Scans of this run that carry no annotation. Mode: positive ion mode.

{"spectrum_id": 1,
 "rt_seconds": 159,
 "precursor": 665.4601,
 "data": [[100.113, 12], [184.077, 19], [217.031, 10], [337.027, 14], [393.082, 24], [469.121, 21], [471.340, 48], [525.180, 60], [561.234, 8], [581.240, 100], [582.246, 15], [605.401, 9], [637.300, 54], [637.334, 24]]}

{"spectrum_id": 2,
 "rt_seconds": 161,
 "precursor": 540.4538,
 "data": [[133.088, 10], [237.185, 6], [327.202, 30], [327.223, 5], [371.327, 12], [469.397, 19], [480.210, 10], [487.387, 7], [487.416, 21], [505.424, 88], [523.428, 50], [523.479, 6], [538.723, 5], [540.449, 100]]}

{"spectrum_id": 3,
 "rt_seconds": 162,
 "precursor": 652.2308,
 "data": [[184.072, 100], [184.084, 12], [195.035, 13], [490.216, 41]]}

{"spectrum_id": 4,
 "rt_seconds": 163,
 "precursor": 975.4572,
 "data": [[525.186, 3], [581.239, 18], [582.242, 8], [637.302, 100], [638.308, 52], [639.304, 3], [654.328, 13], [655.342, 7], [659.285, 91], [660.288, 33], [966.944, 2], [975.457, 57]]}

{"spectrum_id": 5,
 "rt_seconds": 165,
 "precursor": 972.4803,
 "data": [[525.177, 3], [581.240, 17], [637.304, 100], [638.309, 3], [654.329, 24], [972.478, 14]]}

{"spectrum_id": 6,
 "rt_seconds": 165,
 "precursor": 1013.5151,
 "data": [[100.112, 4], [376.318, 4], [377.322, 4], [581.245, 17], [637.303, 100], [638.310, 4], [654.328, 21], [659.286, 6], [695.358, 9], [736.410, 80], [893.234, 4], [893.270, 6], [974.934, 14], [1013.512, 21]]}

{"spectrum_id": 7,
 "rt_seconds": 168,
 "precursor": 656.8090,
 "data": [[59.063, 3], [525.182, 5], [526.180, 5], [527.188, 10], [581.245, 11], [582.245, 11], [583.249, 42], [584.250, 8], [637.305, 28], [638.311, 5], [639.310, 100], [640.313, 30], [654.325, 3], [656.808, 6]]}

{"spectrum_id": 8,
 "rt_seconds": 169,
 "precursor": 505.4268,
 "data": [[195.031, 10], [235.075, 5], [432.168, 4], [445.206, 4], [447.286, 6], [451.385, 6], [469.061, 4], [469.402, 28], [487.403, 17], [487.427, 10], [488.248, 34], [488.275, 6], [488.388, 4], [505.424, 100]]}

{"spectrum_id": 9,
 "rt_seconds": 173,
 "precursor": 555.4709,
 "data": [[59.063, 21], [223.065, 4], [267.000, 3], [267.997, 3], [281.053, 4], [282.047, 3], [355.068, 6], [356.072, 10], [371.093, 3], [371.109, 2], [372.103, 16], [538.146, 3], [538.412, 3], [555.474, 100]]}

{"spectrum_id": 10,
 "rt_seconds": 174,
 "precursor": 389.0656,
 "data": [[116.968, 29], [134.978, 4], [152.990, 2], [195.036, 100], [371.055, 21], [389.067, 8]]}

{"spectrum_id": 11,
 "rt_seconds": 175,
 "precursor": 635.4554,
 "data": [[59.063, 3], [184.074, 1], [337.203, 2], [353.200, 1], [355.216, 14], [373.223, 2], [515.347, 1], [575.117, 1], [575.350, 1], [577.364, 1], [617.403, 1], [633.416, 1], [633.515, 2], [635.457, 100]]}

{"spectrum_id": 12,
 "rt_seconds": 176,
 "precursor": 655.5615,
 "data": [[59.063, 8], [525.180, 3], [526.184, 7], [581.242, 5], [582.245, 33], [638.305, 100], [655.557, 67]]}

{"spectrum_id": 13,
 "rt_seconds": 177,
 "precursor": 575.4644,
 "data": [[195.031, 3], [377.094, 12], [387.359, 4], [403.361, 3], [415.322, 3], [433.146, 6], [433.167, 3], [433.329, 9], [447.342, 7], [515.240, 3], [515.343, 3], [539.442, 8], [557.456, 31], [575.463, 100]]}

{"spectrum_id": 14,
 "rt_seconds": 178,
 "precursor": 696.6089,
 "data": [[59.063, 15], [100.112, 18], [309.282, 9], [317.273, 5], [355.221, 5], [356.231, 6], [581.538, 21], [581.559, 7], [635.470, 12], [636.458, 100], [637.466, 15], [658.457, 6], [679.503, 16], [696.613, 95]]}

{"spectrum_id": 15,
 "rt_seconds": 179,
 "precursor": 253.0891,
 "data": [[59.063, 39], [88.938, 3], [114.952, 3], [116.969, 82], [134.979, 7], [152.989, 2], [195.037, 100], [253.089, 10]]}

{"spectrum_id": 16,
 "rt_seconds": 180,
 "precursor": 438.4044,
 "data": [[59.063, 16], [89.061, 16], [133.086, 35], [169.029, 13], [177.114, 14], [195.124, 11], [239.150, 100], [403.225, 6], [403.356, 26], [421.255, 13], [421.283, 15], [421.347, 61], [421.373, 14], [438.411, 13]]}

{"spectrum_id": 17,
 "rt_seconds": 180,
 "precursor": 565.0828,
 "data": [[116.970, 3], [195.037, 30], [252.953, 2], [268.951, 5], [310.994, 5], [329.009, 18], [353.056, 3], [371.054, 100], [444.224, 4], [505.285, 5], [565.085, 15]]}

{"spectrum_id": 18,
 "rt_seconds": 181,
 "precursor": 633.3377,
 "data": [[59.062, 21], [195.041, 8], [299.142, 4], [353.234, 5], [491.196, 8], [498.162, 4], [513.316, 5], [571.168, 7], [573.417, 3], [615.172, 3], [616.170, 20], [616.183, 14], [631.403, 5], [633.336, 100]]}

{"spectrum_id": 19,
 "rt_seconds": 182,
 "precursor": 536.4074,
 "data": [[100.115, 1], [104.106, 6], [116.970, 1], [125.004, 4], [184.072, 6], [195.036, 3], [281.048, 10], [299.060, 3], [347.290, 2], [478.199, 3], [500.340, 3], [501.398, 5], [519.399, 11], [536.410, 100]]}

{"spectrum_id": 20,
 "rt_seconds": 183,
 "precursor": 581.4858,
 "data": [[59.064, 13], [116.967, 13], [134.982, 8], [195.036, 100], [196.036, 32], [501.375, 4], [563.518, 3], [564.356, 6], [581.493, 67]]}

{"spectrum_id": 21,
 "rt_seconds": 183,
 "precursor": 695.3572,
 "data": [[59.062, 11], [337.211, 2], [355.215, 9], [580.535, 35], [635.303, 3], [635.457, 72], [636.468, 2], [657.432, 2], [659.431, 3], [695.351, 100]]}

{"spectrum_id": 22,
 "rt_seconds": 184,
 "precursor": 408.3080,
 "data": [[81.019, 12], [94.028, 8], [178.120, 9], [192.132, 7], [206.149, 11], [220.167, 9], [221.176, 67], [222.185, 6], [250.178, 100], [266.172, 40], [362.309, 15], [391.337, 9], [406.293, 24], [408.307, 78]]}

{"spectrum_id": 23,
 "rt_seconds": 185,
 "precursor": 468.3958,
 "data": [[123.116, 11], [283.177, 25], [283.194, 7], [307.258, 7], [387.375, 10], [405.351, 8], [405.375, 47], [405.393, 8], [415.354, 74], [433.365, 100], [451.323, 9], [451.358, 13], [451.386, 16], [451.411, 6]]}

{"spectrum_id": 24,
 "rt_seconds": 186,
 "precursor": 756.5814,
 "data": [[117.088, 1], [175.130, 3], [184.077, 2], [199.169, 12], [233.172, 1], [291.207, 1], [373.311, 1], [489.388, 1], [562.422, 1], [696.336, 2], [739.543, 1], [739.555, 2], [739.574, 5], [756.583, 100]]}

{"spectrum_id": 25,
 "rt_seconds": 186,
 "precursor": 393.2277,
 "data": [[111.089, 6], [149.025, 25], [150.044, 3], [152.098, 3], [167.035, 4], [195.039, 4], [205.199, 5], [235.208, 8], [302.190, 6], [333.080, 5], [351.981, 5], [376.260, 100], [376.301, 12], [393.226, 7]]}

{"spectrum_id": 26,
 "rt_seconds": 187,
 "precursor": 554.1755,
 "data": [[73.048, 4], [207.031, 10], [223.063, 26], [267.000, 20], [281.049, 25], [297.082, 6], [341.010, 3], [355.068, 68], [371.101, 100], [494.220, 4], [519.130, 6], [537.135, 4], [537.164, 3], [554.178, 21]]}

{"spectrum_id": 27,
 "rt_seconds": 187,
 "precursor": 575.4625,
 "data": [[195.030, 2], [217.014, 3], [275.193, 2], [433.136, 1], [433.151, 6], [461.352, 2], [513.250, 2], [515.323, 3], [521.420, 2], [529.454, 1], [539.443, 2], [557.438, 13], [557.469, 4], [575.462, 100]]}

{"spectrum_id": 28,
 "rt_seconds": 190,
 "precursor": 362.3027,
 "data": [[57.073, 7], [83.089, 7], [172.945, 6], [177.174, 9], [241.988, 8], [253.257, 29], [271.271, 18], [290.292, 6], [302.041, 9], [327.273, 42], [327.290, 100], [345.244, 12], [345.297, 15], [345.310, 21]]}

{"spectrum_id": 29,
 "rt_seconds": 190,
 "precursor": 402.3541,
 "data": [[81.069, 3], [129.054, 1], [156.156, 7], [174.148, 12], [225.222, 4], [269.248, 23], [342.088, 5], [384.346, 8], [385.293, 19], [385.316, 6], [402.354, 100]]}

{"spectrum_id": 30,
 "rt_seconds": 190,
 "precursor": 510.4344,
 "data": [[57.071, 5], [86.098, 12], [104.109, 43], [125.110, 20], [133.087, 22], [166.062, 21], [184.071, 50], [283.172, 8], [475.368, 35], [492.342, 54], [493.421, 100], [510.437, 41]]}

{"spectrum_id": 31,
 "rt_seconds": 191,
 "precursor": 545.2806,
 "data": [[91.053, 19], [152.983, 14], [183.038, 4], [195.033, 12], [229.003, 27], [240.081, 52], [272.053, 22], [272.068, 7], [365.137, 8], [379.089, 24], [425.294, 11], [431.951, 3], [435.167, 100]]}

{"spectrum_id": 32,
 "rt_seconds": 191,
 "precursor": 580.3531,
 "data": [[116.968, 11], [134.976, 3], [195.036, 100], [293.247, 2], [545.489, 8], [562.486, 4], [562.510, 3], [580.356, 22]]}

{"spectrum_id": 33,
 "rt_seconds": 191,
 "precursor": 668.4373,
 "data": [[59.062, 13], [163.146, 1], [237.092, 4], [280.092, 2], [608.407, 1], [651.291, 1], [668.437, 100]]}

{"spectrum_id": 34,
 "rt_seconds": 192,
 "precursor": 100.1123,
 "data": [[53.041, 3], [55.057, 100], [83.087, 75], [100.114, 56]]}

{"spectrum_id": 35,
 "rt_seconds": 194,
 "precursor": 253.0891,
 "data": [[59.063, 38], [88.938, 3], [114.954, 2], [116.968, 69], [134.977, 6], [152.988, 2], [195.036, 100], [253.090, 13]]}

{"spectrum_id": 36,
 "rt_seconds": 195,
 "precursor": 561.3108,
 "data": [[217.017, 100], [367.283, 9], [561.309, 27]]}

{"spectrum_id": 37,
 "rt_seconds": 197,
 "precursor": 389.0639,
 "data": [[116.968, 27], [134.978, 5], [195.036, 100], [329.243, 14], [371.051, 22], [389.064, 7]]}

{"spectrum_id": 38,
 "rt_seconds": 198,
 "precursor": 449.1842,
 "data": [[104.993, 10], [117.009, 4], [147.028, 4], [195.037, 6], [243.021, 16], [315.226, 8], [367.281, 100], [371.194, 6], [372.100, 5], [389.245, 5], [389.258, 19], [407.261, 5], [417.143, 4], [449.188, 47]]}

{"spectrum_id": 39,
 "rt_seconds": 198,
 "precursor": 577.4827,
 "data": [[232.982, 26], [250.991, 5], [405.374, 9], [419.380, 4], [431.353, 6], [449.358, 10], [463.382, 3], [517.252, 100], [535.269, 6], [541.457, 3], [541.479, 3], [559.473, 40], [577.476, 58]]}

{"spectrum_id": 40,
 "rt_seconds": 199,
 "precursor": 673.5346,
 "data": [[219.177, 3], [329.242, 100], [367.281, 14], [389.262, 4], [671.399, 2], [673.532, 47]]}

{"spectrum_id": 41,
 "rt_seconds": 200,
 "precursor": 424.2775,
 "data": [[149.023, 5], [237.149, 18], [239.165, 3], [266.156, 4], [323.226, 100], [324.219, 3], [341.225, 5], [341.241, 13], [382.245, 4], [383.241, 21], [407.244, 4], [407.339, 17], [407.361, 4], [424.282, 29]]}

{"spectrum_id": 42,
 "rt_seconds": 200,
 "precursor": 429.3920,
 "data": [[59.062, 19], [116.968, 25], [116.973, 20], [165.094, 50], [195.033, 43], [195.046, 19], [329.004, 25], [341.020, 20], [371.053, 100], [383.322, 77], [383.354, 42], [387.301, 21], [411.381, 85], [412.314, 16]]}

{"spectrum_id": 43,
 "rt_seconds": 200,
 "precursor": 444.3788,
 "data": [[59.063, 89], [100.113, 2], [310.204, 2], [310.220, 3], [323.228, 4], [324.230, 13], [384.252, 4], [444.376, 100]]}

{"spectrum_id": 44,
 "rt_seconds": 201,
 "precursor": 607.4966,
 "data": [[195.031, 5], [217.018, 23], [323.226, 69], [323.256, 14], [341.239, 9], [413.261, 25], [413.299, 9], [473.199, 8], [487.313, 6], [547.209, 6], [547.264, 19], [549.331, 6], [549.383, 6], [607.502, 100]]}

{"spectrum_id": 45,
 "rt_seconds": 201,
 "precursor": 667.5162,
 "data": [[88.075, 15], [195.040, 4], [217.014, 4], [309.207, 13], [323.225, 49], [341.233, 4], [370.353, 4], [383.245, 5], [473.360, 19], [563.244, 12], [607.425, 5], [607.488, 27], [650.388, 3], [667.511, 100]]}

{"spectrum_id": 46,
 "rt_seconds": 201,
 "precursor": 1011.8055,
 "data": [[309.204, 3], [309.216, 5], [631.358, 9], [667.513, 100], [727.557, 13], [951.676, 14], [951.746, 6], [951.807, 6], [1011.803, 40]]}

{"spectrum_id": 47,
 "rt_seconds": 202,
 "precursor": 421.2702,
 "data": [[59.061, 4], [113.001, 28], [169.025, 100], [195.032, 8], [196.946, 4], [198.963, 6], [214.958, 3], [256.990, 4], [257.001, 10], [321.152, 4], [338.967, 14], [339.207, 4], [376.261, 4], [421.271, 66]]}

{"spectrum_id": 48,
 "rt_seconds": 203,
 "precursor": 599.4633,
 "data": [[217.021, 1], [219.173, 16], [220.177, 21], [221.181, 7], [314.978, 1], [321.242, 1], [528.477, 2], [539.236, 3], [546.495, 6], [564.502, 3], [581.450, 1], [582.378, 3], [582.507, 1], [599.460, 100]]}

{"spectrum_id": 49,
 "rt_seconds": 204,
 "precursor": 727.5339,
 "data": [[253.083, 14], [253.097, 8], [309.216, 15], [323.232, 20], [442.983, 6], [443.256, 6], [533.443, 20], [607.519, 14], [633.338, 14], [667.354, 98], [667.474, 15], [667.526, 100], [668.406, 22]]}

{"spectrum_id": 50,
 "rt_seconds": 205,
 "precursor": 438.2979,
 "data": [[89.061, 2], [95.087, 3], [113.000, 15], [133.088, 2], [169.025, 93], [239.151, 12], [421.272, 100], [421.347, 7], [438.296, 21]]}

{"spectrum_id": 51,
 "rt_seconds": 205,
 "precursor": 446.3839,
 "data": [[59.063, 39], [60.066, 5], [60.073, 8], [282.030, 3], [363.965, 2], [405.315, 6], [428.362, 4], [429.265, 4], [429.323, 4], [446.385, 100]]}

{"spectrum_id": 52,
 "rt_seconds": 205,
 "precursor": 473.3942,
 "data": [[88.077, 100], [116.969, 14], [195.036, 82], [201.041, 2], [237.082, 44], [279.088, 39], [279.102, 21], [279.172, 6], [314.985, 12], [412.997, 14], [413.185, 3], [413.296, 14]]}

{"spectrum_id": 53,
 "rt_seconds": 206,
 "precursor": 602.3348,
 "data": [[217.014, 70], [217.106, 27], [221.177, 78], [250.176, 48], [250.202, 35], [266.170, 13], [362.334, 47], [408.308, 100], [408.328, 17], [482.225, 58], [540.158, 53], [567.424, 63], [584.453, 80], [602.333, 99]]}

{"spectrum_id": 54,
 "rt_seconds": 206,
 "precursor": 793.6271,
 "data": [[157.129, 4], [195.038, 11], [221.173, 12], [408.299, 9], [408.315, 16], [599.461, 100], [599.494, 9], [687.439, 12], [733.338, 9], [733.368, 9], [733.400, 19], [749.310, 13], [775.551, 13], [793.616, 22]]}

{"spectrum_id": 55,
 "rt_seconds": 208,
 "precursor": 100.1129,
 "data": [[53.041, 4], [55.057, 100], [83.087, 82], [100.113, 65]]}

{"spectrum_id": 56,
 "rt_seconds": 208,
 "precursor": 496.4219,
 "data": [[89.062, 7], [133.086, 11], [177.114, 7], [184.073, 23], [283.176, 59], [313.269, 7], [417.371, 5], [443.374, 7], [443.389, 11], [461.391, 4], [478.326, 10], [479.386, 7], [479.407, 14], [496.418, 100]]}

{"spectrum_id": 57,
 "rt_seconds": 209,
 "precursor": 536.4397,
 "data": [[195.034, 24], [221.082, 18], [281.051, 100], [415.041, 44], [415.972, 22], [442.376, 17], [459.328, 38], [460.380, 57], [478.206, 21], [478.385, 79], [503.113, 33], [519.425, 16], [519.451, 21], [536.446, 77]]}

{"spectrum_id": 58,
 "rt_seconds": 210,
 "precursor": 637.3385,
 "data": [[59.063, 1], [165.030, 3], [217.017, 1], [241.059, 1], [297.130, 1], [353.187, 12], [393.097, 1], [525.172, 2], [525.212, 5], [577.442, 1], [581.274, 20], [628.961, 2], [635.405, 1], [637.342, 100]]}

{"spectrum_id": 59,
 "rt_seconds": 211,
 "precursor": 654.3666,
 "data": [[353.186, 6], [525.215, 3], [581.270, 16], [637.338, 100], [654.363, 15]]}

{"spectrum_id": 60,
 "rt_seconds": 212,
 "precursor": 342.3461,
 "data": [[59.063, 100], [99.010, 9], [125.130, 5], [169.039, 5], [180.977, 5], [195.031, 15], [195.043, 10], [240.980, 5], [284.291, 31], [289.175, 8], [301.066, 20], [301.100, 6], [325.298, 8], [342.345, 63]]}

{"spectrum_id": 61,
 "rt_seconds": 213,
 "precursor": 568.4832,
 "data": [[137.134, 4], [173.134, 4], [255.234, 4], [265.213, 4], [279.232, 37], [415.361, 6], [487.447, 16], [497.438, 35], [505.449, 4], [515.444, 40], [533.453, 100], [550.376, 4], [551.465, 47], [568.477, 45]]}

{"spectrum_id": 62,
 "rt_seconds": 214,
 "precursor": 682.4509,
 "data": [[59.065, 9], [497.283, 9], [553.331, 10], [553.355, 7], [608.427, 4], [609.388, 19], [622.048, 8], [637.329, 11], [664.646, 7], [665.427, 4], [665.448, 20], [665.473, 13], [665.502, 4], [682.448, 100]]}

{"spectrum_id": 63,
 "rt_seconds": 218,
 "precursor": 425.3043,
 "data": [[59.063, 9], [172.980, 9], [195.032, 5], [201.054, 9], [238.998, 6], [240.147, 6], [257.116, 25], [303.012, 7], [313.177, 38], [323.233, 7], [407.301, 6], [408.332, 8], [408.350, 8], [425.307, 100]]}

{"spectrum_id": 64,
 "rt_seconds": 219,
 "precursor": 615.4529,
 "data": [[133.085, 4], [264.238, 3], [281.247, 10], [282.249, 9], [299.252, 3], [300.262, 4], [317.271, 4], [318.273, 5], [416.260, 3], [534.497, 4], [562.490, 5], [598.507, 11], [606.938, 10], [615.453, 100]]}

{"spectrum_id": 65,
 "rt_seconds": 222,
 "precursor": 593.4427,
 "data": [[89.061, 2], [133.086, 4], [177.112, 3], [195.034, 5], [277.219, 3], [279.234, 6], [280.234, 2], [297.245, 2], [540.442, 2], [558.457, 8], [576.466, 8], [584.925, 18], [585.431, 2], [593.442, 100]]}

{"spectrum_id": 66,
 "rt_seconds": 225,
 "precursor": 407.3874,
 "data": [[59.063, 6], [81.073, 7], [195.042, 58], [223.073, 49], [224.065, 12], [224.086, 37], [365.202, 24], [407.392, 100]]}

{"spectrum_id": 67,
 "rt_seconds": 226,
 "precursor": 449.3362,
 "data": [[59.062, 100], [116.966, 8], [195.031, 3], [195.040, 6], [196.040, 3], [255.004, 6], [255.120, 3], [319.146, 4], [368.348, 3], [381.292, 9], [389.011, 4], [414.289, 4], [431.025, 9], [449.340, 88]]}

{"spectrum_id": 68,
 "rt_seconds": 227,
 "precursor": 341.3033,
 "data": [[59.063, 53], [69.074, 10], [146.059, 21], [152.065, 100], [158.905, 44], [165.073, 45], [228.089, 70], [229.034, 68], [229.042, 35], [259.067, 93], [265.069, 94], [296.290, 60]]}

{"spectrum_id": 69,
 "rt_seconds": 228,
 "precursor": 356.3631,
 "data": [[59.063, 100], [69.032, 5], [70.072, 4], [100.113, 2], [103.077, 4], [106.088, 9], [161.095, 28], [194.914, 3], [249.186, 17], [253.152, 10], [298.306, 18], [339.313, 20]]}

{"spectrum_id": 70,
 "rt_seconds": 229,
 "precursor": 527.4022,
 "data": [[89.060, 12], [133.083, 10], [177.114, 6], [195.039, 14], [255.240, 7], [327.212, 23], [328.207, 13], [333.242, 5], [363.070, 8], [454.290, 6], [510.396, 8], [518.886, 20], [518.914, 8], [527.406, 100]]}

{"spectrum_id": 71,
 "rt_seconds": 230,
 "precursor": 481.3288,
 "data": [[167.068, 22], [168.074, 10], [169.021, 27], [195.039, 13], [198.956, 7], [208.030, 5], [256.996, 18], [327.289, 100], [338.959, 15], [421.274, 37], [423.331, 9], [428.350, 50], [446.355, 18], [446.379, 31]]}

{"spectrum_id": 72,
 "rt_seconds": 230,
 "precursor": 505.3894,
 "data": [[59.065, 5], [89.065, 6], [133.085, 74], [177.107, 27], [362.229, 51], [429.366, 56], [447.382, 100], [488.294, 45], [488.359, 15], [496.884, 75]]}

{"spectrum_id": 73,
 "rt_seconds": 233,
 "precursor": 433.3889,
 "data": [[195.042, 100], [237.078, 24], [238.996, 48], [239.092, 20], [239.183, 20], [314.983, 59], [335.176, 19], [347.325, 26], [356.288, 34], [398.302, 21], [415.349, 33], [415.366, 37], [416.256, 58], [433.387, 63]]}

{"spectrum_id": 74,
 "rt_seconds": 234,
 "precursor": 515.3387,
 "data": [[59.060, 30], [173.137, 6], [195.035, 100], [217.013, 13], [237.077, 76], [348.960, 60], [394.946, 18], [394.969, 26], [480.382, 48]]}

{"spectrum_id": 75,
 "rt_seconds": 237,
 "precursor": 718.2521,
 "data": [[146.972, 3], [377.039, 6], [433.106, 2], [589.078, 4], [589.111, 6], [645.162, 20], [701.225, 100], [718.254, 23]]}

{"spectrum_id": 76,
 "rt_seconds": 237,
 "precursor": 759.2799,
 "data": [[59.062, 7], [184.071, 40], [185.078, 4], [195.038, 8], [281.053, 6], [329.000, 4], [371.053, 60], [371.082, 6], [430.074, 16], [565.079, 36], [619.386, 4], [699.144, 4], [741.510, 4], [759.270, 100]]}

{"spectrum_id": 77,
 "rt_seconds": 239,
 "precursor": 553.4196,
 "data": [[59.063, 14], [217.018, 4], [237.226, 3], [255.228, 4], [255.244, 3], [335.225, 3], [377.336, 3], [449.229, 5], [489.454, 21], [489.474, 5], [499.457, 7], [517.462, 25], [535.476, 13], [553.414, 100]]}

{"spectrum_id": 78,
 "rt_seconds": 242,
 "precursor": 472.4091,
 "data": [[59.063, 49], [100.112, 4], [185.153, 3], [195.040, 12], [391.380, 3], [391.400, 6], [409.401, 49], [413.253, 15], [413.271, 19], [414.280, 3], [437.378, 13], [437.400, 28], [455.242, 10], [472.410, 100]]}

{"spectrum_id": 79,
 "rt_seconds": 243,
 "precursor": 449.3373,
 "data": [[59.064, 100], [116.968, 5], [195.039, 16], [197.038, 4], [389.297, 8], [431.018, 6], [449.342, 26]]}

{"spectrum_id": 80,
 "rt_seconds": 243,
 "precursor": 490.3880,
 "data": [[100.113, 100], [133.087, 8], [455.354, 52], [473.327, 15]]}

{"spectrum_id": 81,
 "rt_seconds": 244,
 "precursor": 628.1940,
 "data": [[207.034, 8], [223.063, 27], [241.072, 3], [266.998, 19], [281.052, 19], [297.081, 7], [341.018, 17], [355.069, 94], [371.101, 100], [429.087, 15], [445.120, 27], [593.157, 8], [611.171, 4], [628.188, 50]]}

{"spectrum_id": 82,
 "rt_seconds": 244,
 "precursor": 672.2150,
 "data": [[59.064, 54], [118.997, 25], [184.074, 31], [195.025, 27], [195.037, 16], [441.981, 61], [459.264, 12], [518.981, 92], [577.073, 23], [612.385, 100], [618.000, 43], [634.402, 58], [655.294, 15], [655.471, 15]]}

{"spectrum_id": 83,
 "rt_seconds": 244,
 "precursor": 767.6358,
 "data": [[117.091, 5], [175.132, 8], [233.174, 6], [291.217, 5], [483.350, 100], [750.604, 29], [767.630, 49]]}

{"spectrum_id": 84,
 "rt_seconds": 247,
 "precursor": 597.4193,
 "data": [[219.174, 3], [303.173, 3], [317.177, 13], [319.183, 2], [319.206, 3], [450.366, 2], [493.313, 2], [516.483, 4], [526.458, 4], [537.320, 3], [544.480, 9], [562.490, 90], [580.503, 13], [597.421, 100]]}

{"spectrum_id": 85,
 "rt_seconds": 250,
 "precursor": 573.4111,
 "data": [[59.064, 23], [116.971, 6], [182.194, 5], [195.037, 25], [295.227, 8], [301.218, 5], [370.907, 5], [415.257, 5], [501.355, 3], [520.487, 9], [538.489, 6], [556.442, 8], [556.489, 14], [573.405, 100]]}

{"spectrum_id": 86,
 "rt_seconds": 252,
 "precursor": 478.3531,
 "data": [[88.077, 55], [281.049, 12], [355.079, 5], [371.085, 4], [371.108, 7], [383.332, 6], [401.346, 10], [428.366, 10], [443.347, 14], [445.385, 8], [460.367, 8], [460.392, 5], [461.359, 30], [478.353, 100]]}

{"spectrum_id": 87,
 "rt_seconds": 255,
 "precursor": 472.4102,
 "data": [[59.063, 96], [109.102, 4], [217.013, 5], [413.275, 7], [472.415, 100]]}

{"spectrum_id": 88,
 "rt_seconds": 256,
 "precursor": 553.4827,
 "data": [[59.063, 11], [141.132, 3], [237.227, 11], [255.226, 14], [433.262, 17], [461.459, 15], [489.467, 69], [491.823, 8], [493.068, 6], [493.336, 4], [499.435, 6], [499.466, 6], [517.461, 100], [535.464, 54]]}

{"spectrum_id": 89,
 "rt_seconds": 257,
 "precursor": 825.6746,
 "data": [[117.091, 4], [175.133, 8], [233.175, 6], [291.217, 4], [349.258, 3], [541.392, 100], [808.646, 33], [825.672, 65]]}

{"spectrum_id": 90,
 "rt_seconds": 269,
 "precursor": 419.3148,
 "data": [[57.073, 5], [71.088, 14], [85.103, 12], [127.149, 17], [149.024, 71], [167.038, 6], [256.966, 6], [275.164, 12], [293.174, 12], [299.011, 6], [314.984, 26], [384.301, 7], [402.356, 5], [419.321, 100]]}

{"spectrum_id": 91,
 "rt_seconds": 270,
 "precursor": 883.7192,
 "data": [[117.092, 3], [175.133, 7], [233.174, 6], [291.219, 4], [349.256, 3], [599.433, 100], [866.688, 32], [883.710, 80]]}

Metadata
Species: Homo sapiens
Study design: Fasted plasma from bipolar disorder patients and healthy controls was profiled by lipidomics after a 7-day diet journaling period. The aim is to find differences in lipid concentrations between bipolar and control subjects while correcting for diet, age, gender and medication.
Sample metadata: clinical group: healthy control; material: fasted plasma; method: positive mode QTOF
Study: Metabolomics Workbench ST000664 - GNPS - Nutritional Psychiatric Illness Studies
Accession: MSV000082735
